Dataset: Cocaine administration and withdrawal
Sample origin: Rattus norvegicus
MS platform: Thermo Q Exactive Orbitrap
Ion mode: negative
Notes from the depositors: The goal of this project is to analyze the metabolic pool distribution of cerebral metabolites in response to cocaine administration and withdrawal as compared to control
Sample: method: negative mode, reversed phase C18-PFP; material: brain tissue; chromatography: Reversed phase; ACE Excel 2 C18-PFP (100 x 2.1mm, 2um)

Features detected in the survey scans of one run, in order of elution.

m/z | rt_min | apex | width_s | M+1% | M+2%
746.5 | 5.73 | 1.2e4 | 8 | - | -
965.0 | 5.73 | 1.1e4 | 4 | - | -
111.1 | 5.73 | 9.8e3 | 3 | - | -
254.3 | 5.73 | 7.5e3 | 4 | - | -
443.3 | 5.73 | 6.7e3 | 4 | - | -
575.9 | 5.73 | 2.7e4 | 3 | - | -
500.3 | 5.73 | 1.7e4 | 3 | - | -
986.5 | 5.73 | 1.2e4 | 7 | - | -
544.7 | 5.73 | 1.1e4 | 3 | 32 | -
814.1 | 5.73 | 9.0e3 | 5 | - | -
681.1 | 5.74 | 2.0e4 | 8 | - | -
390.2 | 5.74 | 1.4e4 | 2 | - | -
627.3 | 5.74 | 9.5e3 | 9 | - | -
898.4 | 5.74 | 7.6e3 | 6 | - | -
956.4 | 5.75 | 2.6e4 | 2 | - | -
251.3 | 5.75 | 2.6e4 | 4 | 21 | -
544.1 | 5.75 | 2.2e4 | 2 | - | -
406.7 | 5.75 | 1.1e4 | 2 | - | -
538.4 | 5.75 | 1.0e4 | 3 | - | -
400.3 | 5.75 | 1.0e4 | 4 | - | -
374.9 | 5.75 | 9.6e3 | 3 | - | -
667.2 | 5.75 | 1.7e4 | 4 | - | -
709.8 | 5.75 | 1.5e4 | 2 | - | -
665.1 | 5.75 | 1.5e4 | 4 | - | -
879.3 | 5.75 | 1.3e4 | 1 | - | -
574.2 | 5.75 | 1.0e4 | 3 | - | -
349.3 | 5.75 | 9.7e3 | 5 | - | -
356.0 | 5.75 | 8.8e3 | 8 | - | -
673.2 | 5.75 | 8.1e3 | 5 | - | -
640.1 | 5.75 | 7.6e3 | 6 | - | -
773.6 | 5.76 | 3.8e4 | 14 | - | -
687.7 | 5.76 | 3.6e4 | 12 | - | -
617.4 | 5.76 | 2.8e4 | 3 | - | -
336.4 | 5.76 | 2.6e4 | 4 | 33 | -
658.8 | 5.76 | 2.2e4 | 6 | - | -
694.8 | 5.76 | 2.0e4 | 3 | - | -
686.7 | 5.76 | 2.0e4 | 9 | - | -
657.7 | 5.76 | 1.9e4 | 3 | - | -
710.9 | 5.76 | 1.7e4 | 2 | - | -
964.6 | 5.76 | 1.5e4 | 3 | - | -
636.1 | 5.76 | 1.2e4 | 4 | - | -
357.1 | 5.76 | 1.1e4 | 6 | - | -
693.5 | 5.76 | 9.8e3 | 8 | - | -
921.1 | 5.76 | 9.0e3 | 3 | - | -
785.3 | 5.76 | 8.3e3 | 3 | - | -
398.8 | 5.77 | 2.3e4 | 6 | - | -
807.2 | 5.77 | 2.2e4 | 8 | - | -
734.6 | 5.77 | 2.2e4 | 6 | - | -
501.4 | 5.77 | 1.6e4 | 9 | - | -
679.5 | 5.77 | 1.5e4 | 4 | - | -
682.8 | 5.77 | 1.4e4 | 3 | - | -
535.6 | 5.77 | 1.1e4 | 4 | - | -
466.3 | 5.77 | 9.1e3 | 2 | - | -
862.9 | 5.77 | 8.7e3 | 4 | - | -
648.9 | 5.77 | 8.7e3 | 11 | - | -
656.0 | 5.77 | 8.1e3 | 5 | - | -
779.9 | 5.77 | 7.4e3 | 4 | - | -
313.3 | 5.77 | 7.2e3 | 5 | - | -
859.6 | 5.78 | 4.0e4 | 5 | 47 | -
797.2 | 5.78 | 2.9e4 | 6 | - | -
792.6 | 5.78 | 1.4e4 | 3 | - | -
496.4 | 5.78 | 1.3e4 | 2 | - | -
918.7 | 5.78 | 1.2e4 | 4 | - | -
851.3 | 5.78 | 1.2e4 | 6 | - | -
850.1 | 5.78 | 1.2e4 | 4 | - | -
770.8 | 5.78 | 9.8e3 | 3 | - | -
350.4 | 5.78 | 9.7e3 | 3 | - | -
888.3 | 5.78 | 9.1e3 | 4 | - | -
383.3 | 5.78 | 8.3e3 | 3 | - | -
994.0 | 5.78 | 7.4e3 | 4 | - | -
558.4 | 5.78 | 7.0e3 | 6 | - | -
601.9 | 5.78 | 2.8e4 | 2 | - | -
701.6 | 5.78 | 2.7e4 | 6 | - | -
554.2 | 5.78 | 2.5e4 | 2 | - | -
406.3 | 5.78 | 2.3e4 | 2 | - | -
836.4 | 5.78 | 2.3e4 | 6 | - | -
596.1 | 5.78 | 2.2e4 | 2 | - | -
409.4 | 5.78 | 2.0e4 | 6 | - | -
433.3 | 5.78 | 1.9e4 | 2 | 37 | -
392.2 | 5.78 | 1.9e4 | 3 | - | -
878.5 | 5.78 | 1.8e4 | 8 | - | -
538.9 | 5.78 | 1.8e4 | 2 | - | -
351.2 | 5.78 | 1.7e4 | 3 | - | -
534.5 | 5.78 | 1.1e4 | 13 | - | -
498.9 | 5.78 | 1.0e4 | 3 | - | -
367.3 | 5.78 | 1.0e4 | 2 | - | -
929.9 | 5.78 | 9.9e3 | 9 | - | -
592.4 | 5.78 | 9.1e3 | 6 | - | -
787.1 | 5.78 | 8.9e3 | 4 | - | -
520.6 | 5.78 | 8.0e3 | 4 | - | -
823.9 | 5.78 | 7.1e3 | 5 | - | -
992.6 | 5.78 | 6.9e3 | 3 | - | -
431.3 | 5.78 | 6.8e3 | 4 | - | -
374.5 | 5.79 | 3.2e4 | 3 | - | -
707.9 | 5.79 | 1.9e4 | 3 | - | -
550.2 | 5.79 | 1.8e4 | 2 | 30 | -
271.2 | 5.79 | 1.6e4 | 2 | - | -
684.2 | 5.79 | 1.4e4 | 3 | - | -
387.3 | 5.79 | 1.2e4 | 2 | - | -
806.3 | 5.79 | 1.1e4 | 4 | - | -
